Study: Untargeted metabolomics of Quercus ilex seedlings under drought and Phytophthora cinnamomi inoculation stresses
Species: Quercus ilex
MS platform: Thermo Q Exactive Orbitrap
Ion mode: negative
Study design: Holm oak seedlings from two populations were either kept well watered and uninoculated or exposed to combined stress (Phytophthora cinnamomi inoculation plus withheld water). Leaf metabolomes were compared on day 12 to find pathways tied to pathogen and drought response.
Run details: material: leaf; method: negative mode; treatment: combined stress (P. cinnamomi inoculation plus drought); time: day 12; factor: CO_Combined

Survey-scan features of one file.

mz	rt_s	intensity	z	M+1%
248.960	407	1.1e8	-	-
112.985	408	3.7e8	-	-
96.969	408	2.5e7	-	-
116.928	408	1.5e7	-	-
509.223	409	1.4e7	1	25
116.928	410	1.5e7	-	-
112.985	411	3.7e8	-	-
505.193	412	6.4e7	1	24
96.969	412	2.5e7	-	-
573.179	412	1.3e7	1	26
113.989	413	8.9e6	-	-
377.181	414	8.7e6	1	19
96.969	416	2.4e7	-	-
116.928	416	1.5e7	-	-
112.985	417	3.8e8	-	-
505.193	417	4.4e7	1	25
573.179	418	1.9e7	1	26
949.670	418	3.1e7	1	58
507.208	419	1.8e7	1	26
521.202	419	2.1e7	1	29
567.208	419	1.4e7	1	30
183.102	421	9.4e6	1	11
519.207	421	1.4e7	1	26
112.985	422	3.7e8	-	-
96.969	422	2.4e7	-	-
491.192	422	2.2e7	1	26
267.124	423	1.9e7	1	15
116.928	424	1.6e7	-	-
477.197	425	2.8e7	1	23
96.969	427	2.4e7	-	-
116.928	427	1.5e7	-	-
96.969	428	2.4e7	-	-
491.213	429	2.3e7	1	23
112.985	432	3.8e8	-	-
96.969	432	2.5e7	-	-
116.928	432	1.7e7	-	-
493.229	434	1.7e7	1	24
113.989	434	8.9e6	-	-
96.969	437	2.5e7	-	-
116.928	437	1.8e7	-	-
112.985	437	4.0e8	-	-
595.275	438	1.5e7	1	34
507.208	439	6.5e8	1	24
575.195	439	1.0e8	1	25
559.179	439	2.1e7	1	22
497.179	439	1.5e7	1	22
96.969	439	1.3e7	-	-
96.969	440	1.5e7	-	-
174.956	440	1.2e7	-	-
559.200	440	1.2e7	1	24
491.213	441	2.4e7	1	25
116.928	442	1.6e7	-	-
96.969	442	2.1e7	-	-
493.229	444	7.3e7	1	24
561.216	444	2.8e7	1	27
269.139	445	1.0e7	1	16
185.118	446	9.0e7	1	11
253.105	447	1.2e7	1	11
96.969	448	2.4e7	-	-
96.969	449	2.4e7	-	-
96.969	450	2.4e7	-	-
521.223	451	1.7e7	1	27
493.229	454	1.4e7	1	25
112.985	457	4.0e8	-	-
96.969	457	2.5e7	-	-
569.223	459	1.1e7	1	30
112.985	461	4.1e8	1	2
96.969	461	2.4e7	-	-
96.969	466	2.3e7	-	-
112.985	469	4.0e8	-	-
96.969	471	2.4e7	-	-
407.301	476	1.2e7	1	24
116.928	476	1.9e7	-	-
112.985	477	4.0e8	-	-
116.928	479	1.8e7	-	-
112.985	481	4.1e8	-	-
116.928	481	1.8e7	-	-
112.985	482	4.0e8	-	-
242.176	482	1.0e7	1	14
116.928	482	1.9e7	-	-
327.217	482	9.6e6	1	20
96.969	483	2.4e7	-	-
116.928	484	1.8e7	-	-
116.928	485	2.0e7	-	-
96.969	485	2.4e7	-	-
112.985	485	4.1e8	-	-
112.985	487	4.0e8	-	-
112.985	488	4.1e8	-	-
112.985	489	4.0e8	-	-
96.969	489	2.4e7	-	-
116.928	491	2.0e7	-	-
112.985	493	4.2e8	1	2
96.969	493	2.4e7	-	-
112.985	495	4.1e8	-	-
116.928	495	1.9e7	-	-
116.928	496	1.9e7	-	-
130.944	497	8.7e6	1	1
331.249	498	1.2e7	1	22
329.233	500	9.2e6	1	20
695.401	500	3.8e7	1	42
763.388	500	1.2e7	1	42
113.989	501	9.2e6	-	-
116.928	503	1.9e7	-	-
112.985	504	4.0e8	-	-
112.985	505	4.0e8	-	-
112.985	508	4.1e8	-	-
116.928	508	1.9e7	-	-
96.969	508	2.4e7	-	-
112.985	513	4.2e8	-	-
116.928	513	2.0e7	-	-
116.928	515	1.8e7	-	-
112.985	518	4.1e8	-	-
112.985	519	4.2e8	-	-
112.985	525	4.2e8	-	-
116.928	528	1.9e7	-	-
112.985	528	4.2e8	-	-
100.933	530	2.0e7	-	-
112.985	532	4.4e8	-	-
100.933	532	2.1e7	-	-
116.928	532	2.0e7	-	-
130.944	532	1.3e7	-	-
112.985	533	4.2e8	1	2
100.934	536	2.0e7	-	-
112.985	537	4.2e8	-	-
112.985	540	4.1e8	1	2
96.969	540	2.1e7	-	-
112.985	542	4.2e8	-	-
116.928	543	1.9e7	-	-
112.985	546	4.4e8	1	2
394.296	546	1.6e7	1	25
116.928	548	1.8e7	-	-
100.933	549	2.2e7	-	-
130.944	549	1.2e7	-	-
100.933	551	2.0e7	-	-
112.985	551	4.1e8	-	-
96.969	552	2.1e7	-	-
112.985	553	4.2e8	1	2
116.928	553	1.9e7	-	-
100.933	556	2.1e7	-	-
112.985	558	4.2e8	-	-
96.969	559	2.1e7	-	-
112.985	559	4.2e8	-	-
116.928	559	1.9e7	-	-
112.985	560	4.1e8	-	-
96.969	561	2.1e7	-	-
96.969	562	2.0e7	-	-
112.985	564	4.3e8	-	-
96.969	564	2.1e7	-	-
100.933	566	2.1e7	-	-
112.985	567	4.3e8	-	-
116.928	568	1.8e7	-	-
100.933	568	2.2e7	-	-
100.933	574	2.1e7	-	-
113.989	575	9.5e6	-	-
112.985	576	4.6e8	-	-
100.933	580	2.2e7	-	-
96.969	580	2.1e7	-	-
293.212	582	2.3e7	1	20
96.969	582	2.1e7	-	-
100.933	583	2.2e7	-	-
112.985	584	4.4e8	-	-
116.928	584	1.7e7	-	-
297.153	584	1.1e7	1	17
100.933	586	2.2e7	-	-
250.145	587	9.1e6	1	16
100.933	587	2.3e7	-	-
112.985	587	4.4e8	-	-
112.985	592	4.3e8	-	-
96.969	594	2.1e7	-	-
116.928	594	1.6e7	-	-
113.989	594	1.0e7	-	-
112.985	598	4.6e8	-	-
116.928	598	1.5e7	-	-
265.148	598	4.8e7	1	12
100.933	599	2.5e7	-	-
248.960	600	9.4e7	1	5
721.365	600	3.1e7	1	38
96.970	600	1.7e7	-	-
112.985	601	4.4e8	-	-
311.168	603	1.8e7	1	17
116.928	603	1.4e7	-	-
112.985	606	4.7e8	-	-
116.928	606	1.5e7	-	-
721.365	606	2.1e7	1	38
297.243	607	1.6e7	1	19
471.347	607	9.2e6	1	33
112.985	609	4.3e8	-	-
116.928	609	1.4e7	-	-
112.985	610	4.4e8	-	-
559.312	610	5.6e7	1	31
130.944	610	1.5e7	-	-
627.299	610	1.4e7	1	32
116.928	611	1.4e7	-	-
112.985	611	4.4e8	-	-
100.933	611	2.6e7	-	-
562.315	612	8.8e6	1	31
116.928	614	1.3e7	-	-
559.312	615	4.6e7	1	31
627.299	615	1.1e7	1	34
112.985	616	4.4e8	-	-
309.174	616	1.6e7	1	16
100.933	616	2.6e7	-	-
112.985	618	4.3e8	-	-
100.934	618	2.4e7	-	-
325.184	620	7.8e7	1	19
311.168	620	1.5e7	1	19
116.928	621	1.3e7	-	-
100.934	622	2.6e7	-	-
112.985	622	4.4e8	-	-
561.327	624	9.6e6	1	30
112.985	625	4.4e8	-	-
353.200	625	8.8e6	1	18
112.985	627	4.5e8	-	-
100.933	629	2.6e7	-	-
130.944	629	1.5e7	-	-
100.933	632	2.4e7	-	-
112.985	633	4.5e8	-	-
116.928	634	1.1e7	-	-
100.933	635	2.4e7	-	-
540.330	636	1.0e7	1	26
112.985	637	4.3e8	-	-
116.928	637	1.0e7	-	-
100.934	638	2.5e7	-	-
112.985	643	4.0e8	-	-
293.179	643	1.7e7	1	14
100.934	645	2.4e7	-	-
100.933	646	2.5e7	-	-
112.985	648	4.9e8	-	-
116.928	648	9.9e6	-	-
100.934	651	2.5e7	-	-
112.985	652	3.8e8	-	-
112.985	654	3.7e8	-	-
100.933	654	2.4e7	-	-
100.933	657	2.4e7	-	-
100.933	660	2.5e7	-	-
112.985	661	3.7e8	-	-
112.985	666	3.6e8	-	-
100.933	666	2.4e7	-	-
112.985	671	3.4e8	-	-
112.985	674	3.4e8	-	-
96.970	674	2.4e7	-	-
112.985	676	3.2e8	-	-
509.288	677	8.6e6	1	24
100.934	677	2.3e7	-	-
100.934	678	2.1e7	-	-
112.985	680	3.3e8	-	-
100.933	681	2.0e7	-	-
112.985	682	3.2e8	-	-
96.969	683	2.7e7	-	-
100.933	683	2.0e7	-	-
112.985	684	3.1e8	-	-
100.934	687	2.0e7	-	-
96.970	689	2.6e7	-	-
112.985	696	3.0e8	-	-
100.933	697	1.9e7	-	-
96.970	702	3.1e7	-	-
316.948	707	1.8e7	1	6
384.935	707	1.0e7	-	-
112.985	708	3.2e8	-	-
96.970	711	3.2e7	-	-
96.970	712	3.4e7	-	-
96.970	717	3.2e7	-	-
96.970	724	3.6e7	-	-
96.970	727	3.7e7	-	-
96.970	728	3.7e7	-	-
96.970	731	3.9e7	-	-
112.985	731	3.5e8	-	-
96.970	736	4.1e7	-	-
96.969	740	4.2e7	-	-
112.985	741	3.6e8	-	-
96.969	748	4.2e7	-	-
112.985	749	3.8e8	-	-
96.969	749	4.2e7	-	-
96.970	754	4.2e7	-	-
112.985	756	4.1e8	-	-
96.969	756	4.6e7	-	-
96.969	761	4.5e7	-	-
232.944	763	9.5e6	-	-
112.985	763	4.1e8	-	-
180.973	763	2.3e7	-	-
322.913	763	9.2e6	-	-
158.978	763	1.0e7	1	14
96.969	764	4.5e7	-	-
96.969	767	4.6e7	-	-
96.970	768	4.3e7	-	-
254.926	770	1.1e7	-	-
96.969	773	4.6e7	-	-
164.957	777	2.4e7	-	-
96.970	778	4.9e7	-	-
310.931	782	8.7e6	1	6
112.985	783	4.1e8	-	-
242.943	783	1.4e7	1	5
112.985	784	4.2e8	-	-
110.976	784	9.8e6	-	-
174.956	786	4.2e7	-	-
96.970	787	5.9e7	-	-
112.985	789	5.0e8	-	-
112.985	792	1.1e9	-	-
113.989	794	4.7e7	-	-
197.963	794	9.2e6	1	4
170.833	795	4.1e7	1	6
168.836	795	2.8e7	-	-
134.894	795	1.3e7	-	-
112.985	795	2.7e9	-	-
153.868	795	1.4e7	-	-
110.976	796	1.9e8	1	1
226.978	796	2.9e8	1	5
197.808	796	1.0e8	-	-
195.811	796	7.8e7	1	2
199.805	796	4.9e7	1	2
273.827	796	1.5e7	-	-
275.824	796	1.3e7	-	-
112.985	796	3.0e9	1	2
210.962	796	2.3e7	1	3
96.969	797	1.1e8	-	-
164.957	799	1.7e7	-	-
116.928	799	1.6e7	-	-
96.969	800	1.4e8	-	-
78.959	800	1.2e7	-	-
96.969	803	1.5e8	-	-
78.959	803	1.3e7	-	-
176.936	803	1.2e7	-	-
112.985	804	3.0e8	-	-
96.969	807	1.4e8	-	-
116.928	813	1.2e7	-	-
96.969	813	1.3e8	-	-
116.928	817	1.1e7	-	-
78.959	820	1.1e7	-	-
112.985	821	3.2e8	-	-
96.969	821	1.3e8	-	-
116.928	821	1.1e7	-	-
78.959	822	9.8e6	-	-
116.928	823	1.0e7	-	-
112.985	823	2.9e8	-	-
96.969	825	1.3e8	-	-
78.959	825	1.1e7	-	-
96.969	826	1.2e8	-	-
78.959	827	9.8e6	-	-
112.985	829	3.3e8	-	-
78.959	829	1.1e7	-	-
96.969	829	1.3e8	-	-
112.985	830	3.2e8	-	-
116.928	830	1.1e7	-	-
78.959	832	1.0e7	-	-
112.985	832	3.2e8	-	-
116.928	832	1.0e7	-	-
96.969	833	1.2e8	-	-
116.928	834	1.0e7	-	-
78.959	835	1.0e7	-	-
78.959	837	9.5e6	-	-
112.985	838	3.3e8	-	-
96.969	838	1.3e8	-	-
116.928	838	1.1e7	-	-
112.985	838	3.1e8	-	-
96.969	842	1.2e8	-	-
78.959	842	9.7e6	-	-
116.928	843	1.1e7	-	-
112.985	843	3.2e8	-	-
96.970	846	1.1e8	-	-
112.985	847	3.1e8	-	-
96.969	847	1.2e8	-	-
112.985	851	3.1e8	-	-
96.960	851	1.4e7	-	-
116.928	851	1.1e7	-	-
91.004	854	8.7e6	-	-
96.969	855	1.1e8	-	-
78.959	855	9.2e6	-	-
78.959	856	9.1e6	-	-
112.985	860	3.1e8	-	-
116.928	860	1.1e7	-	-
78.959	860	8.9e6	-	-
112.985	864	3.1e8	-	-
96.969	864	1.0e8	-	-
112.985	867	3.2e8	-	-
96.969	867	1.1e8	-	-
78.959	867	9.0e6	-	-
116.928	868	1.1e7	-	-
112.985	869	3.3e8	-	-
116.928	870	1.1e7	-	-
112.985	871	3.4e8	1	2
96.969	871	1.1e8	-	-
78.959	871	8.9e6	-	-
112.985	873	3.0e8	-	-
91.004	873	8.7e6	-	-
116.928	874	1.2e7	-	-
96.969	876	1.0e8	-	-
116.928	877	1.1e7	-	-
112.985	878	2.9e8	-	-
116.928	878	1.1e7	-	-
112.985	881	2.9e8	-	-
96.969	882	9.6e7	-	-
96.969	883	9.3e7	-	-
116.928	883	1.1e7	-	-
112.985	887	2.8e8	-	-
112.985	888	3.0e8	-	-
96.970	888	9.4e7	-	-
96.969	892	1.0e8	-	-
116.928	892	1.2e7	-	-
112.985	896	3.0e8	-	-
112.985	898	2.7e8	-	-
